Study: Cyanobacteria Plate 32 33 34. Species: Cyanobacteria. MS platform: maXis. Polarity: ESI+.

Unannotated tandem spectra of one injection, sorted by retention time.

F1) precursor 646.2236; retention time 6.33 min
{"peaks": [[342.070, 8], [344.081, 4], [363.067, 13], [376.053, 4], [386.056, 5], [387.063, 5], [461.129, 5], [473.118, 4], [485.130, 6], [486.132, 5], [499.176, 5], [502.163, 100], [503.165, 35], [504.158, 23], [505.160, 7], [506.153, 4], [545.164, 6], [546.153, 31], [547.152, 9], [548.150, 9], [601.237, 5], [646.223, 98]]}

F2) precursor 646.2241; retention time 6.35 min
{"peaks": [[342.072, 5], [343.076, 4], [363.069, 9], [364.069, 3], [376.055, 4], [386.061, 3], [387.068, 3], [420.045, 3], [420.083, 3], [473.124, 4], [486.132, 5], [499.182, 4], [500.149, 4], [502.163, 100], [503.166, 27], [504.161, 15], [505.162, 4], [545.169, 6], [546.152, 31], [547.158, 11], [548.147, 5], [646.225, 80]]}

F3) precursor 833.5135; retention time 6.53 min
{"peaks": [[267.210, 3], [307.195, 4], [309.217, 3], [367.222, 23], [368.228, 11], [369.239, 87], [370.244, 14], [371.250, 2], [427.245, 15], [428.245, 6], [429.261, 100], [429.330, 4], [430.265, 30], [431.267, 3]]}

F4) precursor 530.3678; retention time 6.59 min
{"peaks": [[121.065, 19], [133.086, 11], [147.079, 11], [148.082, 5], [165.091, 13], [172.097, 4], [177.109, 5], [209.115, 6], [233.190, 17], [237.134, 4], [277.214, 7], [315.179, 24], [427.306, 36], [428.304, 10], [429.299, 6], [530.367, 100]]}

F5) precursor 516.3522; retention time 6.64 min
{"peaks": [[121.063, 12], [133.085, 4], [147.080, 5], [165.090, 7], [177.113, 4], [191.103, 3], [233.191, 9], [234.194, 5], [277.218, 4], [321.238, 7], [359.206, 35], [360.208, 10], [361.208, 6], [364.243, 5], [387.205, 4], [405.207, 4], [471.332, 20], [472.330, 8], [496.379, 5], [499.320, 4], [513.308, 5], [516.352, 100]]}

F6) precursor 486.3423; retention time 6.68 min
{"peaks": [[104.068, 5], [121.065, 46], [128.064, 7], [133.087, 12], [147.078, 9], [161.093, 4], [165.092, 16], [172.095, 4], [209.115, 10], [227.130, 8], [233.189, 15], [254.101, 8], [271.153, 72], [272.159, 18], [273.158, 7], [383.277, 27], [384.284, 18], [486.341, 100]]}

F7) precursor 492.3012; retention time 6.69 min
{"peaks": [[139.078, 9], [213.072, 8], [405.261, 9], [492.302, 100]]}

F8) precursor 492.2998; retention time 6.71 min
{"peaks": [[125.020, 11], [155.032, 10], [379.180, 22], [492.306, 100]]}

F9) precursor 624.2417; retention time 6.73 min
{"peaks": [[99.025, 9], [107.048, 21], [141.037, 10], [172.079, 17], [195.004, 23], [212.031, 80], [213.034, 9], [214.026, 14], [258.038, 9], [311.099, 51], [312.099, 10], [352.063, 42], [357.104, 98], [358.105, 14], [359.104, 10], [451.131, 32], [479.122, 16], [497.134, 100], [498.138, 31], [499.131, 27], [622.027, 50], [624.242, 61]]}

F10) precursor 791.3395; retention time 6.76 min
{"peaks": [[234.111, 15], [260.177, 3], [289.139, 4], [347.189, 5], [352.054, 7], [353.054, 4], [354.049, 9], [355.047, 6], [467.133, 7], [490.255, 4], [491.249, 3], [580.187, 5], [676.255, 38], [677.259, 10], [678.255, 52], [679.256, 14], [680.262, 5], [689.298, 4], [770.343, 5], [771.364, 4], [789.339, 100], [791.340, 95]]}

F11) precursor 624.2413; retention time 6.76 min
{"peaks": [[107.050, 18], [140.029, 13], [141.036, 20], [172.079, 31], [195.004, 19], [212.031, 67], [214.029, 9], [311.100, 47], [313.099, 14], [352.061, 21], [357.105, 74], [358.113, 24], [451.131, 37], [452.130, 15], [479.121, 27], [480.122, 9], [497.135, 100], [498.137, 32], [499.131, 29], [540.010, 14], [622.031, 44], [624.243, 71]]}

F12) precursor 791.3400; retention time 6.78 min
{"peaks": [[166.122, 6], [234.111, 10], [252.120, 5], [347.190, 9], [352.042, 6], [354.051, 10], [581.193, 9], [676.256, 28], [677.265, 14], [678.258, 33], [679.251, 14], [680.264, 6], [789.341, 79], [791.336, 100]]}

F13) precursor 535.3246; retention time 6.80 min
{"peaks": [[169.048, 4], [197.030, 3], [245.158, 2], [423.192, 2], [437.213, 4], [463.234, 2], [475.312, 2], [532.365, 3], [535.324, 100]]}

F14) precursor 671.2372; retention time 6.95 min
{"peaks": [[109.099, 5], [321.018, 6], [363.071, 6], [369.094, 5], [378.070, 4], [405.068, 11], [412.084, 4], [420.082, 5], [494.196, 5], [512.155, 6], [525.207, 3], [526.163, 5], [528.177, 50], [529.185, 24], [530.170, 14], [571.189, 4], [572.167, 23], [572.256, 4], [573.170, 13], [574.163, 4], [575.170, 4], [671.238, 100]]}

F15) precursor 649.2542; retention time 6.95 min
{"peaks": [[105.069, 10], [133.064, 20], [139.059, 7], [167.053, 15], [172.079, 7], [195.005, 6], [212.030, 15], [213.033, 6], [258.034, 5], [311.100, 22], [357.105, 29], [359.106, 5], [378.074, 9], [477.143, 31], [478.148, 6], [505.138, 29], [506.140, 7], [523.148, 100], [524.154, 22], [525.144, 18], [526.155, 7], [649.251, 29]]}

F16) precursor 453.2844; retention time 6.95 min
{"peaks": [[109.065, 8], [111.079, 9], [123.083, 7], [123.125, 5], [139.077, 6], [161.099, 6], [179.105, 10], [179.142, 13], [207.171, 11], [221.190, 100], [222.193, 17], [242.102, 5], [249.222, 8], [278.211, 7], [319.226, 19], [373.211, 6], [418.072, 6], [453.286, 26]]}

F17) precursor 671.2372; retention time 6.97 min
{"peaks": [[305.993, 3], [321.023, 3], [363.068, 7], [369.090, 5], [370.087, 4], [405.067, 4], [420.088, 4], [447.119, 3], [526.159, 3], [527.157, 3], [528.177, 34], [528.244, 3], [529.184, 15], [530.177, 11], [530.263, 3], [531.175, 4], [571.179, 3], [572.170, 16], [573.168, 4], [574.167, 4], [669.433, 3], [671.238, 100]]}

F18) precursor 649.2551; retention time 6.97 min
{"peaks": [[105.071, 14], [133.064, 19], [167.052, 12], [172.081, 17], [195.007, 7], [197.013, 5], [212.032, 24], [311.099, 20], [357.103, 32], [358.108, 10], [378.078, 13], [477.146, 19], [478.145, 11], [479.137, 8], [505.137, 27], [506.143, 22], [507.134, 5], [523.148, 100], [524.155, 32], [525.149, 23], [526.155, 6], [649.254, 34]]}

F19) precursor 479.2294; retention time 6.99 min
{"peaks": [[277.146, 6], [477.288, 14], [479.228, 100]]}

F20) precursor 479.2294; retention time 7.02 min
{"peaks": [[156.091, 2], [477.281, 3], [479.229, 100]]}

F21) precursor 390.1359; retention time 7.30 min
{"peaks": [[195.122, 4], [311.252, 3], [388.233, 3], [390.136, 100]]}

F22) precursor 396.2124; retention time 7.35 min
{"peaks": [[91.057, 5], [105.071, 10], [123.029, 5], [129.072, 5], [131.083, 7], [133.085, 18], [137.043, 7], [140.054, 17], [151.098, 6], [177.113, 5], [195.122, 100], [196.125, 9], [296.128, 6], [296.291, 5], [360.234, 5], [364.182, 12], [366.176, 8], [378.319, 4], [396.211, 82]]}

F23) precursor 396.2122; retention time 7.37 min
{"peaks": [[105.069, 9], [128.062, 5], [131.083, 6], [133.086, 8], [140.056, 7], [145.098, 7], [176.030, 6], [182.102, 6], [184.090, 6], [195.123, 100], [196.128, 10], [197.129, 4], [216.064, 6], [296.119, 5], [296.298, 8], [364.189, 9], [365.187, 7], [377.328, 5], [378.332, 5], [396.211, 75]]}

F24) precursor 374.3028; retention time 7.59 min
{"peaks": [[91.052, 6], [195.121, 11], [224.039, 20], [225.045, 3], [257.020, 16], [258.021, 4], [374.303, 100]]}

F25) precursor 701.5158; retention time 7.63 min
{"peaks": [[392.314, 6], [396.061, 9], [701.516, 100]]}

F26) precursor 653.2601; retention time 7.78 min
{"peaks": [[479.238, 5], [490.226, 5], [495.244, 4], [503.212, 7], [504.256, 4], [505.252, 6], [506.262, 4], [507.243, 7], [511.233, 10], [512.240, 10], [517.231, 4], [521.251, 7], [549.250, 21], [550.247, 14], [551.233, 7], [552.230, 4], [577.238, 4], [579.222, 57], [580.230, 14], [581.223, 7], [594.245, 7], [653.259, 100]]}

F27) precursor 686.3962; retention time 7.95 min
{"peaks": [[183.103, 10], [686.391, 100]]}

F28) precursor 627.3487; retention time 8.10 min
{"peaks": [[259.234, 7], [278.081, 5], [327.232, 9], [349.114, 4], [475.307, 5], [523.230, 4], [624.256, 6], [624.339, 5], [624.400, 6], [625.261, 6], [625.404, 8], [627.353, 100]]}

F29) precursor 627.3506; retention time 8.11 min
{"peaks": [[327.225, 7], [465.235, 6], [466.230, 9], [475.302, 10], [476.317, 5], [522.279, 4], [598.341, 4], [624.255, 7], [624.392, 6], [625.265, 11], [627.349, 100]]}

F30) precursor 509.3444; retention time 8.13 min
{"peaks": [[163.147, 4], [341.169, 5], [509.344, 100]]}
